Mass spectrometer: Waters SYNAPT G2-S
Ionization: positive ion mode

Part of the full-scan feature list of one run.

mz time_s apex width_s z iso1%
333.010 12 2.0e2 22 - -
516.555 16 5.2e2 11 - -
324.255 16 3.9e2 13 - -
354.241 18 3.2e2 15 - -
693.197 19 4.5e2 24 - -
271.202 21 4.4e2 19 - -
357.071 21 3.5e2 22 - -
215.252 21 2.8e2 18 - -
309.514 21 2.0e2 20 - -
182.076 21 1.9e2 21 - -
502.292 23 2.1e2 11 - -
243.286 23 2.0e2 24 - -
314.342 25 2.8e2 15 - -
307.047 25 2.4e2 17 - -
202.212 25 2.4e2 13 - -
255.217 25 2.1e2 13 - -
445.125 25 2.0e2 17 - -
278.235 25 2.0e2 17 - -
488.521 29 4.2e2 15 - -
817.441 29 2.6e2 20 - -
221.082 29 2.3e2 30 - -
613.198 29 2.2e2 28 - -
256.261 29 2.2e2 22 - -
330.317 29 1.9e2 28 - -
118.059 31 3.3e2 45 - -
344.229 31 3.2e2 22 - -
270.100 31 2.7e2 51 - -
166.081 31 2.5e2 26 - -
309.181 31 1.6e2 20 - -
332.361 33 3.5e2 26 - -
648.398 33 3.2e2 21 - -
180.098 33 3.0e2 32 - -
518.326 33 2.7e2 23 - -
481.321 33 2.6e2 11 - -
281.100 33 2.2e2 13 - -
768.274 35 3.5e2 49 - -
316.285 35 2.9e2 15 - -
213.236 35 2.9e2 10 - -
562.357 35 2.1e2 26 - -
459.288 35 1.9e2 17 - -
570.615 37 4.7e2 20 - -
268.262 37 4.0e2 62 - -
413.268 37 2.7e2 15 - -
325.213 39 5.2e2 17 - -
503.118 39 3.5e2 56 - -
307.229 39 2.1e2 11 - -
181.106 39 2.0e2 17 - -
663.475 42 2.9e2 47 - -
402.413 42 2.9e2 26 - -
204.224 42 2.8e2 16 - -
333.166 42 2.5e2 32 - -
358.369 42 2.2e2 26 - -
210.118 42 1.9e2 24 - -
520.344 44 3.9e2 26 - -
819.393 44 2.4e2 51 - -
341.020 46 4.6e2 77 - -
388.258 46 3.3e2 45 - -
1059.344 46 2.9e2 39 - -
271.199 46 2.5e2 22 - -
631.827 46 2.3e2 22 - -
284.258 46 2.3e2 22 - -
208.128 46 2.3e2 37 - -
360.991 46 2.1e2 22 - -
481.270 46 1.9e2 30 - -
430.097 48 4.5e2 13 - -
1129.373 48 3.9e2 20 - -
413.273 48 3.4e2 28 - -
560.341 48 2.4e2 22 - -
356.073 50 4.4e2 82 - -
738.260 50 3.7e2 26 - -
364.325 50 3.6e2 41 - -
1131.373 50 3.6e2 43 - -
288.255 50 3.3e2 22 - -
332.925 50 1.7e2 15 - -
311.198 53 4.9e2 13 - -
348.330 53 4.1e2 47 - -
620.838 53 4.0e2 26 2 95
501.287 53 3.1e2 15 - -
170.124 53 3.0e2 35 - -
166.118 53 2.8e2 20 - -
219.183 53 2.7e2 30 - -
692.428 53 2.3e2 13 - -
236.147 53 2.0e2 22 - -
1128.368 55 4.9e2 24 - -
612.207 55 4.9e2 19 - -
348.325 55 4.5e2 13 - -
476.317 55 4.5e2 39 - -
210.182 55 4.3e2 51 - -
282.050 55 3.2e2 49 - -
228.265 55 3.1e2 41 - -
207.027 55 2.1e2 13 - -
332.357 57 4.2e2 32 - -
324.255 57 3.8e2 32 - -
365.112 57 3.7e2 19 - -
432.286 57 3.7e2 51 - -
127.066 57 3.6e2 58 - -
402.416 57 3.1e2 22 - -
422.477 57 2.8e2 26 - -
110.090 57 2.7e2 24 - -
107.042 59 3.5e2 19 - -
